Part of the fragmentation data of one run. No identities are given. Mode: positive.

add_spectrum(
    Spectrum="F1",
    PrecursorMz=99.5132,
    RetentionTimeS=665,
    mz_array=np.array([74.9514, 79.0013, 88.0057, 96.0134, 97.0097]),
    intensity_array=np.array([11, 17, 62, 26, 100])
)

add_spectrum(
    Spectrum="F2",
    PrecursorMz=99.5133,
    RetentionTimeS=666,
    mz_array=np.array([74.9386, 78.9995, 92.9476, 97.0105]),
    intensity_array=np.array([4, 7, 4, 100])
)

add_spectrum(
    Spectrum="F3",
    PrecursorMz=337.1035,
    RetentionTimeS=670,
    mz_array=np.array([142.1141, 167.1414, 179.1030, 199.1642, 228.9301, 230.8866, 238.9693, 272.9024, 278.2452, 294.8794, 312.9056, 326.9046, 330.8960, 335.2158, 337.1051]),
    intensity_array=np.array([5, 9, 8, 9, 9, 9, 11, 10, 9, 10, 23, 9, 9, 10, 100])
)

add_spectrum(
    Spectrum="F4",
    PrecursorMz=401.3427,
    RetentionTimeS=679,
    mz_array=np.array([81.0687, 109.1095, 115.9627, 123.1158, 137.1303, 151.0609, 167.0691, 171.1403, 175.1091, 184.0761, 191.0138, 210.9680, 232.0809, 234.0392, 331.2029, 353.8375, 358.8087, 362.3115, 365.3246, 371.1576, 378.7571, 379.2599, 379.7500, 379.7762, 380.2425, 380.3860, 380.9415, 383.3395, 384.3283, 389.2532, 389.7644, 390.2524, 390.7394, 399.2450, 399.2989, 401.3414]),
    intensity_array=np.array([5, 8, 5, 5, 5, 6, 6, 6, 4, 11, 7, 5, 5, 5, 7, 9, 5, 5, 5, 6, 6, 5, 5, 5, 5, 6, 6, 8, 11, 23, 8, 5, 5, 7, 8, 100])
)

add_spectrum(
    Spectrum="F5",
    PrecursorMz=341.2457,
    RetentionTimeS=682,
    mz_array=np.array([80.9483, 103.8737, 119.0830, 167.0144, 184.0717, 205.0138, 261.8849, 264.2536, 318.8264, 322.3148, 325.1496, 326.1547, 339.0516, 339.3039, 339.3538, 341.2462]),
    intensity_array=np.array([10, 6, 8, 13, 15, 13, 9, 10, 13, 6, 8, 8, 10, 10, 9, 100])
)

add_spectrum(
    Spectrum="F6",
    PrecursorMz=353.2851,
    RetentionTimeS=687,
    mz_array=np.array([75.0272, 93.0347, 121.8763, 151.0738, 184.0785, 198.1928, 240.2379, 263.1240, 264.2433, 264.2691, 265.1437, 265.2779, 275.7522, 283.8417, 293.0848, 303.8247, 308.8853, 321.2442, 329.1995, 331.2978, 349.2202, 351.1827, 351.2122, 353.2842]),
    intensity_array=np.array([10, 13, 8, 11, 16, 9, 9, 13, 5, 12, 10, 10, 9, 7, 5, 8, 7, 10, 7, 14, 7, 8, 12, 100])
)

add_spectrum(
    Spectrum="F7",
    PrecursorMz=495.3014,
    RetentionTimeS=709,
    mz_array=np.array([78.9859, 86.0974, 87.0418, 104.1098, 169.0168, 184.0309, 184.0723, 205.1046, 244.1688, 244.9806, 256.7502, 284.2553, 291.0506, 291.2930, 360.0008, 362.1971, 372.7845, 389.1953, 414.7339, 430.1604, 437.3250, 438.0246, 441.3873, 469.6550, 475.3262, 478.4293, 488.2880, 492.2923, 492.3463, 492.4177, 493.0071, 493.2199, 493.3757, 493.5305, 493.5596, 495.3014]),
    intensity_array=np.array([1, 1, 1, 1, 1, 1, 1, 1, 1, 1, 1, 1, 1, 1, 1, 1, 1, 1, 1, 1, 1, 1, 1, 1, 2, 1, 1, 1, 1, 1, 1, 1, 1, 1, 1, 100])
)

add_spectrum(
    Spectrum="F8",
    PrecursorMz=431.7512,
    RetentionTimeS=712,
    mz_array=np.array([86.0606, 109.1035, 140.9857, 156.9612, 163.0120, 165.9658, 184.0753, 185.0760, 187.0030, 189.0039, 191.0079, 193.1038, 198.0081, 199.0292, 203.0210, 207.0203, 209.0631, 210.0986, 215.0295, 219.0198, 225.0122, 229.0052, 233.0818, 240.1020, 241.0295, 251.0618, 271.1125, 289.0721, 299.1403, 359.1903, 368.1948, 385.1713, 387.1836, 419.2536, 419.2836, 429.2845]),
    intensity_array=np.array([43, 50, 34, 33, 60, 34, 100, 48, 51, 71, 62, 34, 41, 59, 51, 33, 38, 33, 48, 35, 43, 49, 51, 61, 50, 43, 42, 48, 36, 61, 36, 40, 35, 50, 51, 75])
)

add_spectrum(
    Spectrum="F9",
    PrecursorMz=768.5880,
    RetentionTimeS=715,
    mz_array=np.array([184.0741, 185.0798, 625.5174, 766.5727, 768.5885]),
    intensity_array=np.array([100, 8, 5, 6, 29])
)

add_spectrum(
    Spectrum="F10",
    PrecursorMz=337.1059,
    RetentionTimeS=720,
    mz_array=np.array([76.9355, 163.0625, 167.0026, 178.1733, 181.0329, 184.0726, 185.0532, 190.0535, 245.2221, 253.1984, 273.1958, 297.1106, 298.3130, 311.8470, 313.9205, 313.9863, 314.8881, 329.2729, 335.1910, 337.1081]),
    intensity_array=np.array([7, 13, 12, 7, 15, 18, 17, 10, 19, 8, 13, 8, 7, 7, 11, 8, 9, 15, 15, 100])
)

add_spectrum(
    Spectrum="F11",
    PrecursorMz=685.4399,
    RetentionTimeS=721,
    mz_array=np.array([81.0313, 87.0443, 88.0480, 113.0587, 115.0749, 117.0896, 145.0857, 174.0754, 183.0982, 184.0748, 189.1341, 198.1386, 200.1224, 203.1251, 221.1352, 229.1398, 243.2811, 244.1695, 255.2107, 258.1692, 275.0099, 284.7100, 342.9839, 439.2091, 442.2355, 455.9299, 531.2902, 533.0430, 556.8489, 652.3525, 665.4721, 666.0099, 674.6297, 683.0892, 683.4693, 685.4367]),
    intensity_array=np.array([2, 10, 3, 2, 2, 4, 2, 3, 2, 3, 2, 2, 5, 2, 2, 3, 2, 2, 2, 2, 2, 3, 2, 3, 2, 2, 2, 2, 2, 2, 3, 2, 2, 3, 2, 100])
)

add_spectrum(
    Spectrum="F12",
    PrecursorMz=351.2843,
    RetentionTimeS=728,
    mz_array=np.array([86.0967, 124.9983, 184.0738, 185.0768, 206.1860, 262.2525, 263.2548, 342.2834, 342.7844]),
    intensity_array=np.array([8, 5, 100, 3, 3, 44, 7, 23, 4])
)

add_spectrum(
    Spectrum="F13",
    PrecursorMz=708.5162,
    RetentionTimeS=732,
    mz_array=np.array([124.9989, 184.0742, 185.0762, 495.2698, 551.3297, 607.3904, 663.4570, 664.4544, 705.5922, 706.5401, 708.5147]),
    intensity_array=np.array([4, 100, 8, 4, 6, 5, 6, 3, 5, 35, 9])
)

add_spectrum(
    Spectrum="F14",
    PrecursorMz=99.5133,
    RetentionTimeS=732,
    mz_array=np.array([74.9505, 88.0046, 88.0869, 97.0114, 98.0088]),
    intensity_array=np.array([8, 20, 16, 100, 22])
)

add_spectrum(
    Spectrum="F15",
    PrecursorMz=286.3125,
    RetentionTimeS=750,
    mz_array=np.array([83.0219, 84.0790, 85.1040, 115.9660, 138.0916, 174.9661, 193.8763, 195.8764, 220.8465, 228.8423, 230.8875, 233.9038, 235.8964, 236.9178, 240.8772, 241.1722, 243.8846, 246.8748, 252.8992, 253.9075, 256.8904, 261.8935, 263.8650, 263.8925, 269.1292, 279.9052, 280.9097, 284.2957, 286.3117]),
    intensity_array=np.array([3, 8, 7, 9, 5, 8, 7, 6, 5, 8, 12, 19, 5, 6, 4, 8, 12, 7, 4, 12, 5, 26, 5, 10, 4, 16, 5, 19, 100])
)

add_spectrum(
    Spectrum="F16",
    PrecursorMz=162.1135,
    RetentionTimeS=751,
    mz_array=np.array([90.9779, 103.0274, 115.9609, 116.9709, 117.9577, 117.9831, 118.9681, 142.9672, 162.1109]),
    intensity_array=np.array([7, 10, 9, 7, 7, 11, 8, 7, 100])
)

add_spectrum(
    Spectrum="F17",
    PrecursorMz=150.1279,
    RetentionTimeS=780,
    mz_array=np.array([118.9688, 135.1087, 150.1261]),
    intensity_array=np.array([9, 7, 100])
)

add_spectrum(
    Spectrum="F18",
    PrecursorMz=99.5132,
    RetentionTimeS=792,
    mz_array=np.array([78.9292, 78.9999, 88.0052, 89.0044, 97.0114, 97.0811]),
    intensity_array=np.array([6, 4, 8, 3, 100, 7])
)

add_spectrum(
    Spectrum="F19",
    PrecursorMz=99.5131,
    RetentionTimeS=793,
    mz_array=np.array([88.0062, 92.9454, 97.0108, 97.1102, 98.0097]),
    intensity_array=np.array([36, 4, 100, 4, 22])
)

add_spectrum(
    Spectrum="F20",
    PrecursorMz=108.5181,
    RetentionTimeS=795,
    mz_array=np.array([83.9967, 90.0975, 95.8561, 97.0106, 98.0134, 106.0130, 106.9904, 107.0166]),
    intensity_array=np.array([8, 9, 4, 31, 100, 24, 7, 15])
)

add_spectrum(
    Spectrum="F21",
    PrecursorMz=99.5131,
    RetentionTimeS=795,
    mz_array=np.array([84.9984, 88.0049, 89.0035, 96.9887, 97.0106, 98.0099]),
    intensity_array=np.array([5, 43, 5, 3, 100, 20])
)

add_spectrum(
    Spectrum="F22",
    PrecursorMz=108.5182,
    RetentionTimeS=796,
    mz_array=np.array([74.9398, 87.0029, 89.9520, 96.0127, 97.0109, 98.0149, 100.0140, 106.0161, 107.0181]),
    intensity_array=np.array([11, 12, 9, 9, 11, 100, 14, 29, 41])
)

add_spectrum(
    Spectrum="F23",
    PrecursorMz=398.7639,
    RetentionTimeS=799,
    mz_array=np.array([86.0972, 125.0016, 163.0155, 313.2077, 319.1956, 331.2190, 337.2062, 338.2124, 339.2134, 340.2274, 349.2209, 355.2181, 356.2138, 398.7610]),
    intensity_array=np.array([11, 5, 12, 6, 16, 17, 100, 13, 4, 3, 3, 15, 3, 36])
)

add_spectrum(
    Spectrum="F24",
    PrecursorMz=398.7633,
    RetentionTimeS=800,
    mz_array=np.array([86.0969, 125.0007, 163.0183, 180.9554, 184.0741, 198.9666, 313.2088, 319.1935, 331.2165, 332.2188, 337.2064, 338.2109, 339.2214, 343.1944, 355.2164, 357.2276, 360.2269, 387.7705, 388.2728, 398.7612]),
    intensity_array=np.array([16, 6, 10, 3, 8, 3, 6, 23, 23, 4, 100, 19, 8, 3, 12, 4, 4, 3, 3, 52])
)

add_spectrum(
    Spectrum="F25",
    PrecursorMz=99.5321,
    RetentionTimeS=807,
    mz_array=np.array([79.0228, 87.0045, 87.0444, 88.0052, 88.0238, 89.0000, 96.0060, 97.0094, 97.0270, 98.0109]),
    intensity_array=np.array([16, 76, 17, 78, 27, 21, 34, 100, 37, 17])
)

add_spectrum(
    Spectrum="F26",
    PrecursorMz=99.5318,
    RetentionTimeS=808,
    mz_array=np.array([79.0076, 86.0193, 87.0054, 88.0046, 88.0229, 88.9487, 94.0108, 96.0105, 97.0109, 97.0290, 98.0094]),
    intensity_array=np.array([28, 23, 62, 18, 26, 17, 27, 97, 100, 56, 61])
)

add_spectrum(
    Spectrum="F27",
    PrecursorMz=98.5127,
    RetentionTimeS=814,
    mz_array=np.array([78.0015, 87.0052, 88.0241, 88.9567, 89.0111, 90.9520, 95.0326, 96.0106, 96.9876, 97.0109]),
    intensity_array=np.array([29, 74, 25, 10, 19, 9, 12, 100, 11, 20])
)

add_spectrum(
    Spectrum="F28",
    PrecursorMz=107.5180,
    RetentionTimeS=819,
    mz_array=np.array([77.0015, 82.0010, 86.0062, 88.9568, 93.0224, 95.0124, 97.9907, 98.0134]),
    intensity_array=np.array([25, 23, 66, 28, 71, 100, 33, 41])
)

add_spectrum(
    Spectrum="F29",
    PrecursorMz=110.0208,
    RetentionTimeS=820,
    mz_array=np.array([87.0049, 88.0066, 95.0137, 96.0100, 97.0104, 98.0156, 99.0143, 99.9486, 105.0156, 110.0212]),
    intensity_array=np.array([100, 4, 4, 88, 8, 12, 34, 4, 9, 10])
)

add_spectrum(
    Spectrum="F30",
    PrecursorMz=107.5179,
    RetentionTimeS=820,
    mz_array=np.array([84.0175, 86.0069, 87.0049, 93.0227, 95.0137, 95.0325, 96.0123, 97.8545, 98.0181, 99.0161, 100.0107]),
    intensity_array=np.array([19, 60, 38, 22, 100, 23, 46, 17, 20, 37, 25])
)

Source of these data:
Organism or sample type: Mus musculus
Mass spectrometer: maXis
Run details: material: placenta; treatment: Streptococcus with PIC
Project: CalTech murine model autism study
